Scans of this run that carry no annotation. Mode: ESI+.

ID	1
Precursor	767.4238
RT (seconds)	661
m/z,Abund
765.617,29.3
765.535,37.5
765.391,100.0
765.030,27.3
764.476,19.5
725.368,19.3
724.371,32.4
723.385,35.2
589.410,22.9
514.164,15.7
513.160,44.5
512.158,24.7
511.233,20.3
511.161,48.6
510.160,15.7
509.151,24.4
499.135,20.1
497.149,26.5
470.138,15.4
469.125,20.3
468.135,15.9
467.141,22.4
429.222,14.7
395.114,23.7
335.174,16.7
309.157,18.0
275.129,15.9
195.002,22.1

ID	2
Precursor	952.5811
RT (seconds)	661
m/z,Abund
950.551,13.9
949.565,17.6
948.523,11.6
674.262,11.5
654.264,9.5
645.229,11.3
643.212,12.6
627.286,12.0
618.247,34.7
617.244,60.6
616.315,12.0
616.243,63.2
615.241,100.0
610.199,18.4
593.246,13.6
588.208,11.5
587.214,14.9
586.209,23.6
585.250,10.0
583.253,11.8
556.207,15.3
555.188,9.9
543.216,9.9
526.211,12.3
525.218,17.0
504.239,10.2
455.313,12.6
226.955,16.0

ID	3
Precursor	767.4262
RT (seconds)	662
m/z,Abund
765.547,36.5
765.487,56.7
765.392,73.0
764.638,46.1
763.576,27.5
754.642,29.2
725.369,28.7
692.468,27.0
579.271,27.0
548.416,30.3
519.307,26.4
513.157,100.0
511.163,56.2
482.395,28.7
469.144,41.0
467.151,28.7
439.142,29.2
429.220,27.5
425.105,25.8
383.094,25.3
335.262,30.3
313.274,37.1
309.167,25.8
265.137,28.1
265.079,25.8
247.125,33.1
247.069,28.7
171.116,29.2

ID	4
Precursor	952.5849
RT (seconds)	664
m/z,Abund
950.624,5.4
950.573,16.5
949.568,15.4
948.602,5.1
675.276,4.4
675.235,4.4
674.258,11.5
671.271,9.5
653.263,7.1
638.235,6.5
618.248,10.4
617.246,21.8
616.304,6.4
616.246,48.7
615.246,100.0
611.255,7.2
589.207,5.1
587.264,6.0
586.205,15.4
585.257,5.2
584.252,6.0
583.249,16.6
555.184,7.4
545.221,4.5
543.235,7.8
526.210,4.6
525.214,6.3
188.907,4.4

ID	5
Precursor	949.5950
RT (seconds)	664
m/z,Abund
947.669,8.7
947.607,4.8
947.543,4.8
893.538,7.4
881.491,4.7
675.259,7.2
674.263,6.5
673.272,5.5
671.268,10.8
670.246,4.7
653.266,6.1
639.243,6.2
627.251,10.4
618.247,6.0
617.248,29.8
616.246,59.1
615.243,100.0
611.254,9.4
602.235,6.5
587.211,7.9
586.200,9.3
583.255,13.4
557.212,5.3
555.183,6.6
543.220,7.5
541.206,5.3
527.216,4.9
525.211,15.2

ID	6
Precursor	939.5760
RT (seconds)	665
m/z,Abund
937.664,9.2
937.578,39.5
936.707,8.8
936.565,18.1
746.784,8.9
661.257,8.9
660.244,9.5
658.258,8.4
657.241,8.4
629.228,10.0
607.255,8.6
604.230,10.3
603.229,15.9
602.233,57.8
601.230,100.0
599.962,7.2
597.265,7.3
580.239,7.3
579.225,13.7
555.177,15.0
538.229,8.6
525.214,9.8
523.231,12.5
503.260,8.0
498.246,10.3
452.525,7.3
364.241,8.0
318.251,9.1

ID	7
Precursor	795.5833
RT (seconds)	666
m/z,Abund
793.545,100.0
793.430,22.0
792.571,22.3
792.519,20.8
791.570,17.3
791.520,17.3
779.633,16.5
766.568,18.0
765.025,16.5
762.645,17.7
688.154,20.0
616.493,18.0
539.313,26.3
519.293,18.8
518.224,16.1
517.114,16.5
498.301,22.3
497.310,79.6
457.317,20.0
367.118,18.0
322.254,20.0
319.219,16.5
317.183,18.4
299.189,16.9
265.263,15.7
241.158,20.8
236.146,18.4
218.139,17.3

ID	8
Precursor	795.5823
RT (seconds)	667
m/z,Abund
793.540,100.0
792.644,22.0
732.522,17.0
731.493,27.8
713.487,19.9
617.517,17.3
540.306,17.3
537.299,33.6
511.269,15.9
508.397,18.4
498.298,16.2
497.309,57.8
429.094,18.8
376.689,21.3
376.299,15.9
374.032,17.7
353.275,17.0
343.248,17.0
337.104,16.2
314.283,17.3
313.285,22.4
265.140,16.2
241.201,16.6
225.074,17.0
218.118,16.6
207.098,19.9
195.014,16.6
145.110,22.0

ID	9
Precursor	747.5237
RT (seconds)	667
m/z,Abund
745.817,25.2
745.714,24.3
745.489,20.4
745.294,28.3
744.828,46.1
744.566,30.0
744.443,27.8
744.170,20.9
743.565,23.0
711.390,23.5
709.373,27.0
640.594,21.7
575.495,27.4
573.484,20.9
496.295,27.4
495.293,49.1
495.146,31.7
494.552,26.1
493.276,100.0
493.150,22.6
347.201,20.0
346.212,20.4
333.289,20.0
328.269,39.6
311.257,28.7
309.256,21.3
235.209,21.7
158.074,22.2

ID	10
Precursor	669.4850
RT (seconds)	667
m/z,Abund
666.970,47.2
666.575,50.0
666.453,35.9
665.456,52.8
647.179,48.1
628.423,42.5
532.817,42.5
484.350,42.5
469.198,40.6
393.284,37.7
376.326,41.5
362.936,35.9
351.182,38.7
349.165,43.4
341.367,34.0
337.206,57.6
326.113,37.7
309.286,44.4
297.206,42.5
283.270,50.0
275.129,46.2
249.109,43.4
234.157,36.8
226.957,100.0
209.088,35.9
193.164,40.6
167.187,39.6
158.961,37.7

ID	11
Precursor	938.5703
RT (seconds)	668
m/z,Abund
936.550,4.0
935.550,3.9
921.552,4.3
881.519,4.5
879.529,4.5
660.236,12.0
659.259,5.1
658.258,8.7
657.250,10.1
656.299,4.1
628.206,6.3
613.262,7.6
605.229,5.9
604.232,12.6
603.229,24.6
602.230,54.7
601.227,100.0
597.235,8.7
587.233,4.7
570.238,4.0
566.223,4.3
557.189,4.4
556.184,9.0
555.183,14.3
525.211,16.0
490.194,5.1
412.168,5.9
226.950,5.8

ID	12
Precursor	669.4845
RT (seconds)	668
m/z,Abund
667.500,63.0
666.512,39.0
666.438,74.0
643.513,42.0
630.454,41.0
532.389,40.0
500.393,43.0
475.339,42.0
430.910,54.0
427.463,42.0
427.241,37.0
395.326,37.0
362.924,82.0
341.043,41.0
338.168,37.0
327.101,37.0
315.180,43.0
311.288,47.0
283.258,38.0
272.205,44.0
235.129,40.0
233.080,58.0
227.181,37.0
226.950,100.0
207.130,44.0
161.096,47.0
159.079,46.0
96.052,52.0

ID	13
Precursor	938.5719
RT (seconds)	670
m/z,Abund
936.553,5.5
935.547,8.1
934.627,5.4
880.522,4.1
879.516,4.7
662.239,4.7
660.258,5.1
659.267,6.6
658.248,4.8
657.257,7.1
639.235,4.2
628.246,5.3
605.231,6.9
604.232,9.7
603.232,25.2
602.230,61.9
601.305,4.5
601.228,100.0
596.218,6.9
570.234,5.2
556.192,9.5
555.185,18.3
525.215,5.1
513.182,4.9
430.905,4.7
376.431,4.2
285.124,5.6
226.950,6.4

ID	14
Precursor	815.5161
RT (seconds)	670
m/z,Abund
815.508,68.9
813.687,29.4
813.546,32.2
748.502,59.4
747.505,100.0
731.533,26.1
717.515,25.0
688.101,24.4
676.587,36.1
654.552,25.0
539.319,25.0
537.291,26.1
535.269,35.5
535.222,30.0
534.191,25.0
495.289,35.0
493.284,29.4
474.182,25.0
443.292,35.0
367.203,27.2
323.201,24.4
319.232,28.3
312.254,28.3
308.213,27.2
277.129,25.6
263.144,28.3
226.953,25.0
201.080,24.4

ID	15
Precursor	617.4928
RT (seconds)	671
m/z,Abund
615.535,51.9
615.456,76.2
615.354,48.1
614.750,34.4
614.334,28.7
585.808,41.2
552.085,29.4
502.337,29.4
483.266,28.1
447.695,30.0
423.798,30.0
387.199,28.7
363.249,100.0
345.239,28.1
331.203,56.9
317.174,31.2
305.219,33.1
305.146,28.1
304.229,27.5
289.148,31.9
277.196,36.3
264.155,28.1
263.164,51.2
224.928,30.6
210.082,28.1
174.949,29.4
169.190,28.7
158.969,36.3

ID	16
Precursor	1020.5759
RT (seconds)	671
m/z,Abund
1017.635,8.6
978.565,9.4
964.645,9.8
954.546,9.8
953.549,21.8
952.555,16.1
894.553,10.7
881.532,10.7
867.487,11.8
817.655,9.0
780.628,11.1
747.497,8.6
731.463,9.8
674.260,20.3
617.249,37.7
616.246,59.7
615.244,100.0
614.158,8.6
586.207,12.8
547.144,8.6
536.241,9.6
510.227,9.0
503.292,9.2
494.597,8.6
470.666,9.8
429.137,8.6
320.866,10.3
226.949,13.3

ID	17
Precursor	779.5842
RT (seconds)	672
m/z,Abund
777.562,100.0
777.492,27.9
776.707,27.9
776.508,39.0
775.900,44.8
769.249,28.6
762.615,27.9
739.412,29.9
694.439,28.6
551.454,29.9
525.384,27.9
524.349,33.8
523.593,44.8
523.325,39.0
505.057,31.2
502.212,28.6
497.307,31.2
439.275,28.6
429.239,37.0
409.298,27.9
395.383,27.3
393.213,29.9
344.131,35.7
309.168,33.1
211.148,31.8
146.102,31.8
135.117,29.2
118.123,29.2

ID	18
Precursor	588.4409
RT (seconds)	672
m/z,Abund
586.557,11.3
586.438,42.9
585.878,9.0
585.447,37.2
584.889,9.2
556.363,11.6
553.891,7.8
521.523,9.5
471.327,7.9
430.325,10.1
418.660,7.8
377.285,7.4
370.286,7.8
349.066,10.2
337.281,14.6
332.226,7.8
311.124,12.7
310.126,100.0
287.215,7.2
265.080,7.8
264.085,76.9
261.221,7.4
261.137,7.2
246.138,7.6
201.120,7.4
189.167,9.4
186.057,8.6
184.891,7.8

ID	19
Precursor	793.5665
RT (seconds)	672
m/z,Abund
791.564,98.5
791.479,60.0
790.614,58.5
778.439,39.2
727.603,40.0
541.198,34.6
539.168,60.0
538.156,37.7
537.297,39.2
537.175,46.2
517.276,48.5
517.133,40.0
515.152,34.6
498.311,52.3
497.350,40.8
497.307,100.0
470.136,38.5
465.150,34.6
443.243,34.6
384.174,37.7
349.125,41.5
314.065,36.2
313.277,83.1
239.237,58.5
231.016,33.9
214.091,35.4
131.024,40.8
103.047,45.4

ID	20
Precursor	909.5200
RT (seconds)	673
m/z,Abund
907.552,29.3
907.493,100.0
906.648,11.5
906.557,11.7
906.500,10.2
905.571,12.5
872.628,11.7
838.881,10.9
779.556,12.5
771.497,10.0
702.874,11.7
653.264,12.9
651.246,18.0
649.476,10.4
632.204,16.2
631.226,19.3
630.220,13.3
629.226,37.5
627.422,10.0
601.228,12.9
587.233,13.7
586.221,13.1
538.284,9.6
525.215,12.9
514.184,9.8
494.563,12.7
244.144,9.6
226.951,27.5

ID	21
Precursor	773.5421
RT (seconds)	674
m/z,Abund
771.847,24.1
771.576,76.5
771.493,91.5
770.573,24.1
769.412,19.0
611.463,29.5
591.491,21.0
566.877,22.2
522.306,18.1
521.311,41.0
520.303,34.9
519.289,41.3
498.905,23.5
497.305,42.2
496.295,18.1
495.292,100.0
494.278,48.6
493.278,75.0
449.153,19.7
448.145,21.3
430.914,24.8
383.238,17.8
311.266,24.4
309.239,22.5
251.241,28.3
247.136,18.4
226.952,44.5
203.058,19.4

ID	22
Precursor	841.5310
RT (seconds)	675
m/z,Abund
839.604,5.4
839.495,22.4
838.582,10.5
815.511,4.9
795.507,10.0
779.559,4.8
777.550,6.1
776.535,5.9
775.526,17.9
774.521,54.7
773.516,100.0
702.854,5.0
583.242,5.8
566.893,9.8
564.381,4.9
561.292,6.2
523.307,6.4
521.315,9.7
520.291,6.5
519.291,9.5
495.291,12.6
494.297,5.2
430.913,5.5
311.266,5.0
226.954,9.4
217.129,5.1
180.151,5.8
158.965,4.7

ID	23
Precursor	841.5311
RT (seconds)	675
m/z,Abund
839.742,5.0
839.704,5.7
837.752,3.7
797.711,3.7
796.706,7.1
795.698,6.8
777.730,6.6
775.709,20.8
775.313,3.7
774.707,50.2
773.891,4.9
773.701,100.0
757.739,4.7
756.859,3.9
755.718,4.5
562.437,4.0
521.437,8.1
519.415,5.4
518.072,3.8
496.410,5.9
495.406,8.2
493.396,7.3
453.239,3.7
337.350,5.7
296.324,3.7
227.005,7.0
213.141,3.9
146.149,4.0

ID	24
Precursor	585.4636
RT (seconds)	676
m/z,Abund
583.572,100.0
583.045,38.7
582.542,27.2
542.370,35.3
529.511,26.8
493.393,24.9
489.514,19.6
458.500,17.6
431.010,19.6
377.252,18.4
375.353,19.2
339.367,30.7
337.350,44.1
315.276,31.0
309.315,29.1
247.265,19.6
243.230,19.2
241.216,18.4
215.230,19.6
183.172,19.9
172.041,18.0
157.137,18.8
147.162,19.9
135.150,18.8
121.114,18.8
107.107,18.4
105.092,18.0
55.033,22.2

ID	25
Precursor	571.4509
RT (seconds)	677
m/z,Abund
569.726,34.2
569.696,47.3
569.589,44.5
551.953,23.9
531.786,24.4
508.253,22.3
485.527,20.6
440.694,21.2
439.366,21.2
385.866,25.5
319.371,20.6
318.370,42.4
317.361,100.0
303.203,26.1
299.344,28.8
275.338,23.4
261.269,24.4
254.261,26.6
246.272,38.6
245.273,28.3
241.271,20.6
201.228,22.8
199.242,23.9
197.224,21.2
170.192,30.4
137.152,23.9
135.180,21.7
119.053,26.1

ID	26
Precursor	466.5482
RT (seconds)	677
m/z,Abund
466.543,100.0
464.747,28.4
464.524,23.2
464.431,23.2
463.522,15.5
450.738,22.6
443.536,23.2
431.114,25.8
408.434,23.2
301.258,36.1
231.112,24.5
227.057,23.9
173.168,28.4
172.132,22.6
159.118,27.7

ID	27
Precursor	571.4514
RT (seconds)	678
m/z,Abund
569.863,8.1
569.561,44.3
569.449,34.3
563.632,8.8
534.003,11.1
475.563,8.8
459.434,7.9
458.453,8.4
411.335,7.3
409.440,7.3
377.379,7.7
365.020,7.3
361.201,13.5
339.154,7.9
318.292,28.1
317.352,7.5
317.283,100.0
299.233,8.4
245.205,8.4
240.234,7.5
221.204,7.7
214.214,9.2
192.233,9.6
175.185,7.3
165.167,7.9
164.189,7.5
149.131,8.4
135.115,8.4

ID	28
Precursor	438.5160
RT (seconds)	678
m/z,Abund
387.382,57.8
373.242,60.9
371.261,60.9
318.949,100.0
301.251,54.7
256.002,56.3

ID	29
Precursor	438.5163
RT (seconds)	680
m/z,Abund
436.997,74.5
436.918,74.5
436.506,62.7
436.395,100.0
436.331,71.1
435.725,74.5
435.381,74.5
435.284,67.8
420.653,59.3
418.965,81.3
411.988,61.0
373.168,71.1
372.164,76.2
371.169,52.5
363.038,86.4
351.181,61.0
303.851,66.1
300.979,54.2
287.080,84.7
256.147,86.4
252.201,59.3
243.295,96.6
242.281,55.9
218.825,61.0
214.245,61.0
170.835,62.7

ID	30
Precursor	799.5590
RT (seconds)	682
m/z,Abund
797.698,8.7
797.591,7.8
797.515,7.8
797.436,9.4
796.435,12.8
795.570,6.3
579.310,6.3
522.310,40.3
521.308,87.2
520.299,30.1
519.294,100.0
499.329,8.7
497.327,8.0
448.310,6.4
364.260,6.3
337.272,17.1
336.263,6.5
335.257,29.9
263.240,15.5
245.221,7.4
243.083,10.0
219.181,6.4
174.152,6.5
153.093,6.3
148.067,7.8
145.050,7.8
109.098,7.8
107.086,6.3

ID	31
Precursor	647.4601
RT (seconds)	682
m/z,Abund
645.557,14.8
645.480,23.4
645.415,9.3
644.537,14.8
632.647,9.0
630.601,9.5
629.499,13.9
592.514,10.9
482.518,8.8
436.240,14.1
371.154,15.5
370.145,37.0
369.139,100.0
368.202,14.8
357.091,10.9
324.106,12.7
323.100,42.6
311.099,10.4
303.040,11.1
301.172,9.5
295.111,11.1
294.946,9.7
279.115,18.1
269.311,11.8
227.128,10.2
181.114,9.7
177.135,10.4
151.163,10.4

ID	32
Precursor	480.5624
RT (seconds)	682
m/z,Abund
477.386,75.9
464.501,72.2
441.318,98.1
351.166,66.7
270.311,83.3
256.304,72.2
254.151,100.0
240.152,66.7

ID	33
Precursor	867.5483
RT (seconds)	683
m/z,Abund
865.498,17.1
864.768,6.4
861.494,6.1
823.562,6.5
804.343,8.5
801.542,23.2
800.539,59.0
799.532,100.0
761.805,5.8
612.034,6.1
540.145,7.5
538.239,6.0
533.177,6.8
521.310,16.2
520.286,9.7
519.290,24.6
449.373,6.8
385.173,6.2
335.266,6.1
315.061,5.8
304.077,6.2
301.217,7.2
289.006,7.4
278.254,8.1
269.122,6.2
259.082,6.2
189.126,6.5
146.119,6.8

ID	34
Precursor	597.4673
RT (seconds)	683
m/z,Abund
595.846,31.1
595.384,81.1
594.445,36.5
591.245,32.4
550.375,28.4
530.308,29.7
527.384,30.4
513.013,31.8
462.276,36.5
456.246,35.8
362.927,71.0
340.357,31.8
319.221,37.2
318.214,29.7
317.209,100.0
315.184,36.5
313.276,59.5
277.206,29.7
276.117,28.4
244.103,28.4
235.243,29.7
227.113,29.7
158.964,57.5
158.104,30.4
138.956,28.4
120.091,33.1
119.092,27.7
107.088,27.7

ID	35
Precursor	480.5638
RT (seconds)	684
m/z,Abund
478.505,100.0
478.466,73.1
477.378,73.1
477.121,75.0
464.512,90.4
441.297,67.3
436.319,78.8
391.046,86.6
296.329,75.0
242.278,69.2
161.129,76.9

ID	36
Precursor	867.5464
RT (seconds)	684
m/z,Abund
865.684,13.1
865.508,21.7
864.516,17.0
822.528,11.4
821.508,12.1
802.551,12.9
801.542,25.2
800.540,61.8
799.533,100.0
667.518,9.0
573.490,9.2
566.885,11.7
540.162,26.4
525.210,9.8
521.302,16.6
519.293,12.1
497.345,11.2
411.249,8.2
409.112,8.8
387.124,9.0
383.199,9.4
363.048,14.1
362.074,9.6
338.220,8.4
317.205,11.0
315.156,10.0
269.102,10.6
226.953,13.9

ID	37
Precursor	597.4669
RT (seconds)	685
m/z,Abund
595.384,91.2
591.279,40.5
562.336,26.3
531.409,19.5
493.571,20.0
492.569,21.9
461.502,22.9
459.371,22.4
449.305,25.8
402.802,24.4
390.251,23.9
362.931,38.5
353.273,20.5
318.212,39.0
317.206,100.0
315.202,23.9
314.136,25.4
304.150,19.5
299.172,25.4
294.929,23.4
284.265,20.0
276.193,21.0
261.175,24.4
254.281,21.5
226.947,50.7
158.963,27.8
157.103,21.9
92.014,24.9

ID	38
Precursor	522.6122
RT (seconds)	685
m/z,Abund
520.583,100.0
520.505,36.0
520.424,41.0
519.262,47.0
506.525,35.0
491.354,40.0
481.168,51.0
480.976,44.0
475.345,36.0
437.480,40.0
435.330,35.0
433.484,36.0
401.317,43.0
388.845,37.0
375.258,45.0
335.131,36.0
320.955,48.0
298.270,50.0
284.332,42.0
271.318,52.0
270.315,77.0
270.236,40.0
268.303,45.0
257.264,42.0
254.869,48.0
185.888,45.0
173.150,35.0
138.129,46.0

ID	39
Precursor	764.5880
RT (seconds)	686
m/z,Abund
762.520,87.0
761.845,21.5
761.512,100.0
693.767,16.5
688.515,13.6
509.318,14.2
508.316,14.6
507.358,13.9
499.344,15.2
497.145,16.1
479.284,16.1
474.282,13.3
467.382,17.4
451.332,14.6
426.144,15.8
358.156,13.9
353.280,15.8
348.286,18.4
334.209,16.8
329.193,17.1
311.260,20.2
258.116,13.6
245.112,13.3
226.950,21.5
195.005,18.7
158.961,13.6
147.076,19.3
121.100,16.8

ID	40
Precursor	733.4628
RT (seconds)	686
m/z,Abund
698.484,32.6
683.370,12.8
674.549,13.1
662.437,23.0
569.569,17.6
553.325,12.8
541.438,15.0
495.567,18.9
483.288,16.3
455.141,100.0
439.133,14.4
438.116,14.4
435.280,12.8
431.204,15.7
425.393,15.0
408.726,13.4
406.097,12.8
405.105,23.6
379.119,16.0
361.119,33.9
341.169,16.9
327.198,13.4
234.194,13.4
226.955,14.1
178.167,18.9
169.058,12.5
162.082,13.7
120.040,15.7

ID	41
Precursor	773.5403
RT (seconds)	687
m/z,Abund
771.571,57.3
771.486,37.5
770.551,28.9
770.416,36.2
769.579,36.8
702.660,30.9
639.523,38.8
568.892,30.3
522.313,42.8
521.301,51.3
519.348,33.6
506.673,28.9
498.898,38.2
495.304,38.2
495.271,42.1
493.272,30.3
474.083,36.2
437.363,32.9
381.246,32.2
371.167,29.6
319.228,39.5
311.253,31.6
285.185,39.5
253.999,33.6
229.117,32.9
226.954,100.0
175.109,28.3
128.045,32.2

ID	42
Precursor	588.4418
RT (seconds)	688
m/z,Abund
586.621,6.3
586.530,7.8
586.516,11.2
585.566,5.7
585.383,8.0
584.695,6.1
575.616,5.5
567.547,5.7
553.361,5.5
507.378,9.1
506.374,11.6
493.304,5.5
472.493,7.2
444.743,6.7
425.301,5.5
406.006,5.4
388.844,7.4
337.248,5.9
328.128,5.4
311.128,33.8
310.124,100.0
309.222,5.8
282.188,7.2
252.184,5.8
193.156,5.4
158.820,6.1
144.091,9.1
134.103,5.7

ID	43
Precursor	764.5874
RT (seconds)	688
m/z,Abund
762.521,28.2
761.645,21.0
761.524,100.0
760.844,23.7
751.554,17.6
749.357,17.6
698.484,20.2
587.451,16.4
563.486,17.6
557.413,17.6
522.596,21.4
495.149,17.6
490.149,17.9
487.197,24.0
414.305,17.2
413.272,16.4
351.214,17.2
346.174,17.9
313.183,24.4
306.127,19.8
295.157,16.4
237.236,24.4
222.113,20.6
195.000,17.2
185.045,36.2
177.161,16.8
177.124,22.1
161.093,16.0

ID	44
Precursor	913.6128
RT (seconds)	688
m/z,Abund
911.576,45.1
911.502,32.9
910.689,40.3
909.643,54.3
885.553,62.8
774.509,34.1
751.527,31.1
730.557,31.1
659.358,100.0
657.344,62.2
642.287,29.3
613.276,43.9
607.244,31.1
591.254,48.8
581.267,34.8
579.256,71.4
572.188,31.7
571.170,26.8
567.256,28.0
553.277,26.8
552.268,65.9
551.268,59.7
448.233,32.3
379.254,31.7
337.082,26.8
310.123,42.1
226.953,28.7
158.954,29.3

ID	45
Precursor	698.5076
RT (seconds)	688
m/z,Abund
696.673,42.2
682.531,42.2
679.426,44.3
678.114,44.3
669.466,55.7
632.560,42.2
631.389,42.2
615.330,56.7
607.447,42.2
559.445,56.7
555.728,42.2
552.280,43.3
537.000,40.2
531.444,45.4
477.176,41.2
430.913,45.4
422.163,46.4
404.336,46.4
360.120,45.4
319.213,43.3
310.242,42.2
310.218,48.5
302.066,45.4
261.210,41.2
228.142,46.4
226.953,100.0
215.139,61.9
158.953,42.2

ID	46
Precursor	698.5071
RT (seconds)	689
m/z,Abund
696.993,31.6
696.720,17.3
695.568,21.2
695.461,29.0
687.985,17.7
687.834,17.3
687.406,19.5
677.533,18.6
669.945,21.2
649.595,19.0
649.428,19.5
630.914,20.8
613.425,21.7
566.882,19.0
498.904,26.0
442.253,18.2
430.913,100.0
362.920,18.6
355.215,20.4
310.283,19.9
303.191,17.3
251.111,23.8
236.128,20.4
233.144,18.2
226.949,36.4
222.083,19.5
162.991,16.9
145.098,19.5

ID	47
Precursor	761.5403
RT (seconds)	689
m/z,Abund
757.025,30.7
570.257,32.0
536.373,28.8
522.357,28.1
521.322,28.1
509.309,50.4
507.282,77.8
496.296,39.9
495.283,100.0
495.158,28.1
493.276,66.0
474.320,26.8
456.312,30.7
444.415,28.8
411.151,30.1
387.225,26.8
385.281,28.8
380.200,28.1
373.143,32.7
365.186,30.1
359.380,32.7
303.049,29.4
295.174,32.7
291.150,28.8
243.079,28.1
227.133,29.4
185.038,36.0
177.137,27.5

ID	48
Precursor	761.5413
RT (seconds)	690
m/z,Abund
759.844,35.6
759.578,45.6
759.516,65.0
758.587,30.0
757.569,28.9
734.597,29.5
729.514,37.2
689.433,26.7
600.269,27.2
598.544,27.2
556.854,35.0
509.301,53.9
496.310,36.1
495.290,32.2
494.278,27.2
494.224,28.9
493.278,100.0
485.148,31.1
482.500,26.1
392.156,32.8
367.209,30.0
357.297,27.8
338.234,28.3
311.088,26.7
282.278,33.4
257.199,32.2
226.955,50.6
146.124,28.9

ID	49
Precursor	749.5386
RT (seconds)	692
m/z,Abund
747.849,62.7
747.526,33.5
747.488,32.6
746.847,100.0
746.584,32.6
746.535,21.3
746.170,19.2
745.826,34.7
711.384,64.8
699.513,18.8
575.469,21.3
498.152,18.8
497.459,20.5
496.847,23.0
495.296,25.1
494.562,25.5
490.894,20.5
470.281,20.1
466.169,22.2
426.168,19.2
405.257,20.5
367.980,21.8
343.226,20.5
326.224,21.3
325.168,18.8
259.153,18.8
199.154,18.4
196.205,20.1

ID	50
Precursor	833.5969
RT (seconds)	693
m/z,Abund
831.672,10.2
831.622,17.1
831.493,12.5
830.632,9.5
829.951,12.1
829.656,9.5
795.324,9.5
766.564,13.6
765.575,50.9
764.563,100.0
763.540,9.7
744.546,15.4
697.484,13.2
605.507,9.1
581.228,9.1
558.220,9.5
554.176,10.0
539.298,8.9
538.312,10.8
537.301,19.7
498.904,9.1
327.238,11.0
319.210,16.7
287.124,8.9
272.189,12.3
226.954,27.1
173.152,8.9
158.964,10.8

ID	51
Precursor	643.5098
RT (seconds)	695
m/z,Abund
641.954,22.4
641.456,59.4
640.946,87.8
640.539,40.1
640.497,33.1
640.443,100.0
640.398,24.4
640.056,22.8
639.553,17.3
633.783,18.5
624.434,22.4
595.423,18.5
577.864,18.1
442.870,27.2
362.326,23.6
362.236,38.2
361.235,66.1
333.311,17.3
314.111,21.6
312.293,17.3
304.274,17.3
291.161,21.6
263.160,42.5
228.154,19.3
179.185,24.4
121.118,17.3
121.063,20.9
119.087,24.8

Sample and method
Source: Cyanobacteria
Instrument: maXis
Preparation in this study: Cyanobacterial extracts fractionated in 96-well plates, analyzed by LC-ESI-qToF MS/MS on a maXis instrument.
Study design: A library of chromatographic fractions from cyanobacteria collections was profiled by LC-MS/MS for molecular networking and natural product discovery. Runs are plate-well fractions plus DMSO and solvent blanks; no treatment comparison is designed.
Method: LC-ESI-qToF MS/MS, maXis
Study: Cyanobacteria
Accession: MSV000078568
